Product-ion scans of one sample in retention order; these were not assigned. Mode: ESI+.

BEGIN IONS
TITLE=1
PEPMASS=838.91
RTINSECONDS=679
771.48 10
770.85 10
702.87 29
686.72 9
634.87 14
605.89 12
566.89 53
498.90 10
439.52 13
430.91 19
362.93 33
319.55 9
294.93 15
265.96 17
226.95 100
216.92 10
174.11 11
158.96 22
END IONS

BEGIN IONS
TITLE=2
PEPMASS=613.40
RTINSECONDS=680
613.34 100
611.49 10
611.42 20
611.34 22
609.90 11
576.88 10
547.48 10
536.59 10
529.26 10
393.23 10
362.95 11
352.91 9
265.96 10
234.12 9
226.95 17
123.09 10
122.10 13
90.97 9
END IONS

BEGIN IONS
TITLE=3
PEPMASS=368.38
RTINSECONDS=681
368.43 32
368.35 100
353.31 5
338.27 6
327.35 15
326.39 6
326.34 28
325.33 5
325.30 6
312.33 8
308.33 8
301.21 5
283.32 30
282.31 60
184.89 5
180.21 7
163.01 6
121.23 5
END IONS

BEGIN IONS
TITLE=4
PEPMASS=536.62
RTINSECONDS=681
536.84 3
536.58 100
536.30 5
520.57 4
509.83 3
495.54 4
494.54 7
470.34 4
469.33 9
467.25 4
408.78 5
287.30 3
286.81 3
284.34 3
284.30 14
265.96 8
226.95 5
158.97 4
END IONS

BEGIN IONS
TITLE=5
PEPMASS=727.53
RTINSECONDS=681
727.46 100
725.48 6
724.51 5
724.45 6
687.43 7
686.45 8
685.43 11
657.37 8
592.81 6
397.62 6
386.86 5
301.21 5
252.09 6
244.06 5
240.15 5
226.95 6
165.10 5
90.97 6
END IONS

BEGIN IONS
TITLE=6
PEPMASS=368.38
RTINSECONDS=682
368.42 29
368.35 100
333.20 7
327.34 13
326.34 42
312.34 7
309.35 7
308.33 28
301.22 6
283.32 23
283.24 6
282.32 81
272.22 6
184.89 6
173.95 6
141.70 6
141.16 6
101.06 8
END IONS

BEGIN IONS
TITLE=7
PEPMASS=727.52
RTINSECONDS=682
727.46 100
725.43 8
686.45 15
685.43 20
657.32 5
585.27 6
456.83 7
422.89 6
362.93 6
352.81 7
322.86 6
320.87 9
311.21 5
268.96 5
252.88 14
226.95 7
223.13 5
165.01 5
END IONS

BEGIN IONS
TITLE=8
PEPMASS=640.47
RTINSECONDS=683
640.41 100
638.40 25
637.51 16
597.48 14
573.85 16
571.32 21
570.32 20
557.25 14
554.24 15
473.04 15
311.30 16
227.13 16
226.95 22
197.08 16
158.97 18
129.99 16
122.10 14
108.08 26
END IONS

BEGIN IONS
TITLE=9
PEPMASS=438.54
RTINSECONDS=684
438.81 2
438.78 2
438.50 100
438.24 6
438.15 2
436.31 2
359.38 3
305.16 2
273.10 2
253.88 2
242.28 2
214.25 2
212.24 2
205.01 2
190.46 2
165.01 2
147.00 2
129.99 3
END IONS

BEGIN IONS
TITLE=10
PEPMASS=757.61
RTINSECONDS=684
757.78 12
757.65 10
757.54 100
757.46 10
757.40 12
755.63 14
755.46 17
556.85 12
546.06 10
498.96 10
389.17 11
363.93 13
320.28 10
300.23 12
285.02 13
265.96 13
242.92 11
226.95 36
END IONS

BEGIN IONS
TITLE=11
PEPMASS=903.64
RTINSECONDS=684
903.56 58
901.58 15
770.85 16
702.86 24
662.32 16
661.31 21
634.87 32
566.89 18
498.90 17
472.71 12
469.33 16
460.22 12
456.84 16
430.91 27
401.94 16
362.92 24
226.95 100
158.96 16
END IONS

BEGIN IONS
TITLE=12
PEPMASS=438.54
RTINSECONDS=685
438.50 100
438.30 2
438.23 9
417.37 2
415.77 2
406.72 2
395.35 2
373.17 2
367.70 2
284.30 2
243.30 2
242.28 5
232.98 2
226.95 2
216.06 2
214.25 3
186.22 5
111.05 2
END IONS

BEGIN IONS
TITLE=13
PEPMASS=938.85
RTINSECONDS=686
936.50 10
935.75 11
935.56 14
811.32 13
805.34 10
702.87 13
634.87 17
522.60 30
498.91 12
448.38 11
430.91 17
363.93 10
362.93 32
320.86 11
294.94 10
292.96 10
265.96 17
226.95 100
END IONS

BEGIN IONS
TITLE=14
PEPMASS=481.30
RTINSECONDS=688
481.55 55
481.51 8
481.34 8
481.26 100
479.26 11
442.30 15
441.30 19
438.28 6
329.16 6
315.16 7
307.26 6
275.17 8
252.26 7
243.94 6
226.94 6
199.09 7
166.09 6
143.68 6
END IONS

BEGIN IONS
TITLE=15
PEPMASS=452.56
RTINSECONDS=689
452.52 100
452.23 18
450.53 17
450.36 14
450.13 14
449.19 17
394.21 14
389.62 14
385.24 21
382.33 16
382.29 15
323.80 17
318.86 14
265.15 17
249.91 16
227.95 14
199.10 14
176.02 16
END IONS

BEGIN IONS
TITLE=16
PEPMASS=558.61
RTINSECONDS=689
558.56 100
558.45 10
558.33 9
556.85 9
556.29 9
555.90 12
540.88 8
519.35 8
517.52 9
516.50 9
490.95 8
469.22 8
362.92 10
265.98 8
227.95 10
226.95 12
135.03 9
107.09 12
END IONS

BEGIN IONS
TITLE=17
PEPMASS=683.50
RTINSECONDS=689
683.43 100
680.99 5
650.91 6
616.52 5
614.35 6
613.34 5
531.95 5
481.02 6
461.30 5
311.01 6
305.15 5
241.06 5
226.95 9
213.13 5
189.08 5
158.97 6
156.99 5
150.13 5
END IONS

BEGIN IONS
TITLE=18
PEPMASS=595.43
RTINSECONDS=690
595.38 100
593.64 14
593.43 10
555.45 12
553.45 10
547.27 9
525.29 47
492.54 10
469.27 10
456.84 10
362.93 16
331.16 10
321.87 9
282.31 15
254.28 11
226.95 21
184.88 13
158.96 11
END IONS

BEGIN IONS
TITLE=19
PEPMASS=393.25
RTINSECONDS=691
393.30 7
393.21 100
393.14 6
391.32 5
391.25 5
391.19 5
386.10 6
377.01 7
337.81 6
325.06 5
322.98 7
307.32 6
303.15 5
255.06 6
226.95 7
187.94 5
158.96 9
149.03 5
END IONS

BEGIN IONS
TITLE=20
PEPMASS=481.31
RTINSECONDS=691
481.55 27
481.26 100
479.35 5
479.29 11
478.75 6
478.23 5
442.31 14
441.30 37
421.09 6
418.29 7
406.22 5
311.07 6
267.07 5
265.97 5
256.30 10
226.95 7
107.09 8
105.07 5
END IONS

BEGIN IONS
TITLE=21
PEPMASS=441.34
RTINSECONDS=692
441.51 9
441.30 100
441.21 5
439.51 73
439.34 5
439.25 10
438.93 6
438.50 84
438.36 5
438.23 11
420.00 5
399.25 5
371.16 6
285.29 9
276.35 5
271.15 5
266.96 5
204.51 6
END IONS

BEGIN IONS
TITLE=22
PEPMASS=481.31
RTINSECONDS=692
481.56 33
481.26 100
479.50 5
479.27 4
478.31 5
478.24 5
441.30 18
440.64 4
399.46 5
364.71 5
346.19 4
303.14 4
301.15 4
291.24 4
286.31 5
243.95 7
242.93 5
209.04 4
END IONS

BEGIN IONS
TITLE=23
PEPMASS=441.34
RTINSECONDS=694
441.30 100
439.59 6
439.51 46
439.28 5
439.24 13
438.50 92
438.24 11
437.23 6
407.21 5
405.40 5
371.17 8
357.19 5
315.13 6
302.99 7
284.30 6
282.33 7
242.28 6
129.99 5
END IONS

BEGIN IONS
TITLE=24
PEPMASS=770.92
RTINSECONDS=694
769.40 11
768.56 15
767.67 12
703.87 15
634.88 20
566.89 35
498.90 38
469.95 12
464.97 12
430.92 48
362.93 26
361.80 11
281.02 12
265.96 18
226.95 100
223.86 11
172.12 12
158.97 31
END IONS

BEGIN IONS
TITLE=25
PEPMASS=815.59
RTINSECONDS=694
815.51 100
789.18 10
725.46 10
677.80 9
576.94 10
515.90 10
494.76 10
478.89 10
431.91 10
430.91 10
362.93 14
319.23 13
278.24 9
258.92 10
243.95 10
226.95 52
197.98 9
122.10 11
END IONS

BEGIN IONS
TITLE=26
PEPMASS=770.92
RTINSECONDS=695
635.88 10
634.87 18
625.41 10
566.89 33
498.90 47
431.92 10
430.91 72
376.17 12
362.93 33
329.20 10
294.94 16
265.96 17
228.95 12
227.96 13
226.95 100
158.96 35
129.99 14
47.19 10
END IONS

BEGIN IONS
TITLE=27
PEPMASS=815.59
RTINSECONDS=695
815.59 9
815.51 100
812.23 9
780.74 9
746.76 10
624.12 10
430.92 13
362.92 22
326.07 9
320.87 17
301.00 8
271.02 10
243.94 9
226.95 49
200.95 10
158.96 10
150.13 9
134.02 8
END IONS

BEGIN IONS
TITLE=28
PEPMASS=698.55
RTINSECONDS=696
698.93 10
698.48 19
634.87 7
618.31 7
566.89 28
498.90 11
495.55 9
494.56 8
462.83 8
430.91 29
362.93 8
355.09 9
294.94 12
289.91 8
227.96 8
226.95 100
216.93 7
158.97 18
END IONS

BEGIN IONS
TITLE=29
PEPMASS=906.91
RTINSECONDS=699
904.63 10
904.57 21
903.57 25
771.84 14
770.85 28
702.86 18
634.87 27
566.89 20
494.56 27
469.92 9
430.91 39
362.92 12
294.94 10
265.96 22
228.96 10
227.96 11
226.95 100
158.96 17
END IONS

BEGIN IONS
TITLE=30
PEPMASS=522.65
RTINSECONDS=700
522.60 100
520.57 5
512.29 1
500.42 2
475.99 2
458.95 2
456.84 2
455.32 2
439.16 1
353.13 1
352.90 2
320.86 1
320.14 1
270.32 5
270.28 1
268.30 2
184.89 4
158.97 2
END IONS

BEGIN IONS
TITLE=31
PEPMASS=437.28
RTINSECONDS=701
437.24 100
435.30 4
435.23 5
434.36 4
434.28 6
434.21 5
374.26 4
371.16 4
368.98 6
320.87 6
303.14 6
220.03 5
215.03 5
214.25 4
184.89 10
155.07 4
129.98 6
88.98 5
END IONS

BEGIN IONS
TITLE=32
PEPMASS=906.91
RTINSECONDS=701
904.55 13
903.57 16
770.86 14
702.87 16
634.89 19
566.90 13
522.59 10
494.57 12
457.28 8
452.85 8
431.92 8
430.91 11
362.93 41
294.94 8
283.26 11
256.97 8
226.95 100
158.96 23
END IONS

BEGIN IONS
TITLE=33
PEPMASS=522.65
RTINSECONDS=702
522.60 100
522.31 4
520.58 2
520.32 2
519.30 3
512.37 2
500.32 2
490.31 2
483.35 3
455.28 2
405.61 2
388.85 4
325.21 2
320.86 3
318.96 2
318.29 2
270.31 5
252.88 3
END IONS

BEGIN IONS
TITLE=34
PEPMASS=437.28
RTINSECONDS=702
437.67 6
437.24 100
435.36 5
435.29 8
435.16 7
434.28 7
434.20 6
418.26 6
371.19 7
300.98 6
296.89 6
270.34 7
231.09 6
186.89 6
184.89 8
169.96 6
165.01 6
164.61 6
END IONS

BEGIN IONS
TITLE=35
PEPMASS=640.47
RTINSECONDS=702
640.57 14
640.41 100
637.39 15
636.43 15
620.62 15
571.33 15
520.54 16
337.13 14
311.30 30
304.97 14
283.26 15
282.31 14
265.96 43
226.95 23
214.25 14
141.05 16
122.10 35
108.09 18
END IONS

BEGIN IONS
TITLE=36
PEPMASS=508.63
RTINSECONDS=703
508.58 100
508.39 3
508.33 10
508.29 4
506.56 8
498.33 3
497.31 3
453.77 5
445.26 3
441.30 15
382.20 4
371.15 3
303.09 4
299.31 3
229.15 5
184.89 5
172.90 3
111.05 3
END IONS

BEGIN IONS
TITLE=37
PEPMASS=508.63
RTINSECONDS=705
508.58 100
508.33 17
506.34 5
504.33 4
469.37 4
441.30 6
441.26 9
438.23 4
437.23 7
423.27 3
391.89 3
377.81 4
368.18 3
345.30 3
332.56 4
304.97 4
270.31 4
243.12 6
END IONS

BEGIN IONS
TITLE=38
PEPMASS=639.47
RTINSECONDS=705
639.68 7
639.48 9
639.41 100
639.22 7
573.35 6
570.33 7
569.32 13
557.17 6
553.30 7
443.59 6
425.16 6
401.94 10
283.26 9
265.96 7
228.95 6
226.95 11
197.98 6
122.10 6
END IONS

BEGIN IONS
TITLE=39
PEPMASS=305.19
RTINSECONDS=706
305.30 3
305.16 100
305.08 3
303.14 13
303.10 4
294.36 4
283.25 3
235.08 3
134.20 4
109.43 3
85.60 3
END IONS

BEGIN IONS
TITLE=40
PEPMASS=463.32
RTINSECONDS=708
463.29 100
461.15 13
460.32 16
430.92 10
428.23 12
423.25 9
394.21 19
393.21 36
326.87 9
276.65 11
276.16 9
271.16 9
271.09 9
227.95 10
227.20 9
226.95 49
158.96 30
92.62 11
END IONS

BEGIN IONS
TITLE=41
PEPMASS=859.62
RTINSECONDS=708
859.54 100
856.25 10
807.09 12
773.46 10
651.88 10
602.49 10
441.36 11
441.30 20
430.91 16
352.90 12
294.95 16
243.95 10
227.96 10
226.95 59
161.02 10
135.01 10
129.99 11
115.08 10
END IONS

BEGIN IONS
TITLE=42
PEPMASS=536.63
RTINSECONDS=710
536.58 100
534.57 4
534.33 7
533.55 4
455.34 4
401.94 4
401.92 5
340.18 4
305.17 4
284.29 9
268.29 5
265.96 9
256.26 4
254.28 7
226.95 8
200.95 4
158.96 5
129.99 5
END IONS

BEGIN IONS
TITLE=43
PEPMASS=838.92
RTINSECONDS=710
838.84 17
838.79 11
838.61 9
772.50 11
770.84 10
757.49 10
702.87 35
634.87 37
631.83 9
566.89 36
498.90 13
430.92 18
401.94 9
362.93 20
294.94 18
281.93 9
226.95 100
158.97 15
END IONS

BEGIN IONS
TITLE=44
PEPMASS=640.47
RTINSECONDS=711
640.58 22
640.41 100
640.21 29
638.45 21
638.22 48
616.31 22
591.43 23
577.89 25
569.31 20
553.29 19
311.29 27
284.27 34
283.26 33
265.96 37
200.10 22
136.11 20
129.99 20
108.08 26
END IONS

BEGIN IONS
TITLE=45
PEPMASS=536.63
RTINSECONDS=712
536.58 100
536.33 10
534.60 5
534.56 6
534.32 6
491.50 4
405.14 4
401.94 7
340.35 4
285.29 6
284.30 6
265.96 16
254.28 5
226.95 5
209.05 4
171.06 4
143.86 4
129.98 4
END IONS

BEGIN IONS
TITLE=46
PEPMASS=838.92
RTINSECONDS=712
838.83 8
772.48 9
771.48 18
770.85 10
702.87 21
635.87 9
634.88 12
605.89 8
566.89 32
499.90 10
430.91 36
362.93 24
294.94 10
265.96 10
226.95 100
191.04 7
159.00 8
158.96 16
END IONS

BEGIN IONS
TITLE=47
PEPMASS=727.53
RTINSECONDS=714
727.67 8
727.46 100
723.53 7
701.51 6
686.44 12
685.44 15
657.38 10
522.46 9
510.80 6
466.82 6
304.97 6
288.14 6
271.90 6
271.13 8
252.88 13
226.95 18
200.95 5
192.34 6
END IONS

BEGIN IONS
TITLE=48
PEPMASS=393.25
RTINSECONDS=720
393.21 100
391.27 3
391.20 5
390.82 4
373.24 3
369.98 3
348.19 4
341.25 4
341.21 3
325.13 4
284.30 6
255.12 4
167.07 3
159.96 4
158.98 3
158.96 6
149.02 4
127.15 4
END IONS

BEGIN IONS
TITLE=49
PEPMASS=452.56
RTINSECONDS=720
452.52 100
452.45 6
452.26 5
452.22 9
450.39 5
422.21 5
420.31 5
394.21 5
393.22 5
384.21 5
242.28 11
229.26 5
218.92 6
216.93 6
197.98 5
171.00 5
169.05 6
142.13 6
END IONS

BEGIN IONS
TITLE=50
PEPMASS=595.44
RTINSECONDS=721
595.38 100
592.62 10
577.63 10
558.55 10
550.57 12
538.58 12
527.88 10
525.28 29
464.51 9
460.94 9
456.84 12
265.97 17
226.95 34
199.11 11
197.98 10
173.08 10
158.96 24
111.23 9
END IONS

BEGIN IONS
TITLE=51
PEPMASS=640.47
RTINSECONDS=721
640.49 19
640.41 100
637.38 19
573.83 15
569.31 16
558.26 16
439.23 13
391.19 15
375.20 13
265.96 23
259.04 15
243.95 20
226.95 22
221.98 16
200.11 16
158.96 19
127.04 13
122.10 13
END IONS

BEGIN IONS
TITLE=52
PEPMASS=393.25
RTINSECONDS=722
393.29 4
393.21 100
391.25 4
391.19 6
377.35 3
362.20 3
341.18 5
325.06 4
312.33 4
294.96 4
291.48 4
287.17 3
254.08 5
226.95 12
199.17 5
193.12 4
172.17 4
158.96 5
END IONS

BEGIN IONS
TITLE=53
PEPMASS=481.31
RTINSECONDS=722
481.54 21
481.39 13
481.26 100
478.53 10
478.29 7
449.75 7
442.30 12
441.30 23
439.27 7
423.26 7
414.28 7
413.27 8
369.92 10
254.29 8
226.25 7
199.08 6
180.04 7
153.05 7
END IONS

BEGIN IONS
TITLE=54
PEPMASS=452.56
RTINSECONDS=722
452.52 100
452.33 6
452.22 8
450.30 5
449.77 5
449.29 5
449.22 7
435.40 5
413.27 7
393.20 5
385.20 5
320.86 6
300.32 5
294.25 6
261.13 6
228.26 8
158.96 5
98.11 5
END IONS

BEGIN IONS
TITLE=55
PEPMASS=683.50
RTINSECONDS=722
683.43 100
683.10 6
681.95 6
681.44 6
680.67 5
625.49 5
614.33 7
613.34 8
515.77 5
431.92 5
400.59 6
388.85 5
362.92 7
300.98 5
287.94 5
265.96 5
242.28 5
226.95 10
END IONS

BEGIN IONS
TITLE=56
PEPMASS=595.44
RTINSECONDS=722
595.66 9
595.38 100
593.36 12
593.28 10
526.29 11
525.29 26
521.58 12
494.56 10
405.17 9
362.92 12
294.94 9
283.26 8
254.28 15
252.87 8
226.95 22
184.90 8
158.96 18
125.40 8
END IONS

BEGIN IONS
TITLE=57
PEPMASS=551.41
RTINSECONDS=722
551.63 18
551.54 9
551.35 100
549.40 9
548.39 8
492.55 11
481.39 8
481.27 37
463.46 8
441.08 8
439.77 9
413.19 8
320.16 8
298.36 8
284.30 8
282.94 8
254.29 10
186.09 8
END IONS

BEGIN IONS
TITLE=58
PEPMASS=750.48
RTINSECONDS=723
750.40 5
748.84 4
747.85 10
746.86 14
713.39 5
713.37 5
712.38 10
711.38 41
711.30 6
710.38 45
709.38 100
707.32 4
695.35 5
694.35 4
683.41 5
362.93 4
354.91 4
226.95 6
END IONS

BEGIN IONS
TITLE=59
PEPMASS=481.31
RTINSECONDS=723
481.55 10
481.37 6
481.26 100
479.27 5
453.54 5
442.30 14
441.30 13
439.48 5
438.47 5
408.49 6
400.18 5
331.16 5
312.33 5
281.94 5
244.10 6
242.29 5
158.97 5
122.10 7
END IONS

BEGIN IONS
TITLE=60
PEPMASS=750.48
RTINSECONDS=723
750.51 5
750.39 4
748.83 5
747.84 10
746.84 11
713.38 7
712.38 22
711.38 40
710.38 46
709.56 3
709.38 100
696.35 5
693.33 5
683.42 7
540.85 4
333.07 4
226.95 8
158.97 4
END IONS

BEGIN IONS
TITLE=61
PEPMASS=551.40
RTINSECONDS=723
551.62 20
551.35 100
549.34 14
548.84 8
530.58 8
509.54 11
482.26 10
481.27 14
474.47 9
468.18 12
465.23 9
421.20 8
319.21 7
310.31 8
281.95 8
226.95 8
158.97 7
129.99 8
END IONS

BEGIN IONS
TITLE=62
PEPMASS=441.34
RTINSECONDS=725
441.30 100
439.52 21
439.47 19
439.37 9
439.33 9
438.50 10
438.46 20
406.25 14
397.43 10
396.43 11
341.18 8
315.16 10
299.18 10
284.17 12
243.25 9
236.99 10
233.99 9
173.16 10
END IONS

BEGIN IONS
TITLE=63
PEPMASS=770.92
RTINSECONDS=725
702.85 7
634.88 18
566.88 19
499.90 13
498.90 26
496.01 6
469.93 14
430.91 41
401.95 7
362.93 15
351.18 7
288.16 6
265.96 9
228.96 10
226.95 100
158.97 35
112.51 6
108.08 9
END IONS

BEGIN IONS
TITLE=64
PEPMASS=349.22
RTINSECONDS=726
349.18 100
349.14 5
347.26 5
347.13 11
332.11 5
305.16 5
283.15 5
282.07 5
245.12 7
226.96 6
216.93 6
213.18 6
147.99 5
131.82 8
129.98 5
125.07 6
121.82 7
END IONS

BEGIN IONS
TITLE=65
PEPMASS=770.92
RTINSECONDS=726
770.84 16
702.86 12
700.48 9
634.91 10
634.87 12
613.33 9
566.89 39
498.90 50
430.91 36
428.87 9
362.93 27
270.98 18
265.96 10
254.29 9
228.97 10
226.95 100
158.97 25
109.08 10
END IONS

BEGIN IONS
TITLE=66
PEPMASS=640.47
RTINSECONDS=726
640.58 16
640.41 100
626.31 16
571.29 15
570.32 15
569.33 21
569.30 34
557.25 16
497.30 28
430.92 15
401.93 29
373.16 15
304.27 14
302.95 17
283.26 15
226.95 29
206.11 16
200.10 14
END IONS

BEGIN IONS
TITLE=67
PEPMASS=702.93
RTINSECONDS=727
702.86 14
701.39 19
634.87 11
566.89 20
498.90 64
430.92 88
417.21 12
401.31 11
401.22 13
362.93 37
361.14 11
346.16 14
345.16 36
289.10 30
265.96 15
227.95 14
226.95 100
158.96 58
END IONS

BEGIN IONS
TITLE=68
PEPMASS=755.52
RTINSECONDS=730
755.45 5
753.41 4
752.41 3
729.41 2
714.39 6
713.39 14
712.38 63
711.38 100
710.38 40
709.38 2
696.35 4
695.35 10
694.35 2
656.31 2
655.32 2
449.14 2
335.06 2
226.95 7
END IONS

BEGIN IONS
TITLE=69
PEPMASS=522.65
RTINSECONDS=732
522.60 100
520.83 3
520.57 4
520.55 3
519.81 2
506.46 2
455.32 3
398.42 2
386.85 2
271.32 3
270.32 6
270.27 4
268.30 2
256.27 2
254.28 2
218.92 2
216.94 2
199.03 2
END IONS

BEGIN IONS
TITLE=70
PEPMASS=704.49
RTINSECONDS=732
704.42 100
701.40 29
566.90 14
498.90 24
431.91 16
430.91 34
417.22 12
401.23 12
362.92 24
361.14 11
346.16 11
345.16 56
290.10 11
289.10 40
226.95 70
161.13 11
158.96 26
147.12 11
END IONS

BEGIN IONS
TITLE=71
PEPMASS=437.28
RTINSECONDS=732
437.31 4
437.23 100
435.28 4
434.28 6
400.24 4
371.23 4
371.16 3
335.28 3
324.85 4
311.73 4
302.95 4
299.12 4
286.31 4
237.01 4
185.89 3
184.85 3
144.99 4
139.15 3
END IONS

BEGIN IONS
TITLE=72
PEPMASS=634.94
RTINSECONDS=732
633.41 11
631.45 9
619.44 10
598.89 9
591.29 12
569.31 11
498.89 20
431.92 19
430.91 68
363.93 21
362.93 77
333.95 10
294.94 26
283.26 13
226.95 100
219.12 10
158.96 37
132.98 9
END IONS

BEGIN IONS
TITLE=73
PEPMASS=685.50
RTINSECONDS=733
685.63 4
685.52 3
685.44 100
685.20 4
683.43 50
682.42 5
614.35 3
494.57 4
481.28 3
356.06 3
355.07 4
265.96 4
226.95 9
226.27 3
224.09 3
189.02 3
163.46 3
129.99 5
END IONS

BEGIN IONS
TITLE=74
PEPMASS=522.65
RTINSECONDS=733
522.60 100
522.33 3
520.59 6
520.55 5
519.32 3
517.56 2
502.55 2
358.74 2
348.85 3
325.29 2
282.31 2
275.12 2
272.28 2
270.31 7
254.29 3
226.95 2
185.89 3
158.96 2
END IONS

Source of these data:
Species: Cyanobacteria
Instrument: maXis
Preparation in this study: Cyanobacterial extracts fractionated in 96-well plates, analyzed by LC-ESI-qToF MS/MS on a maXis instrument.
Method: LC-ESI-qToF MS/MS, maXis
Data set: Cyanobacteria
Repository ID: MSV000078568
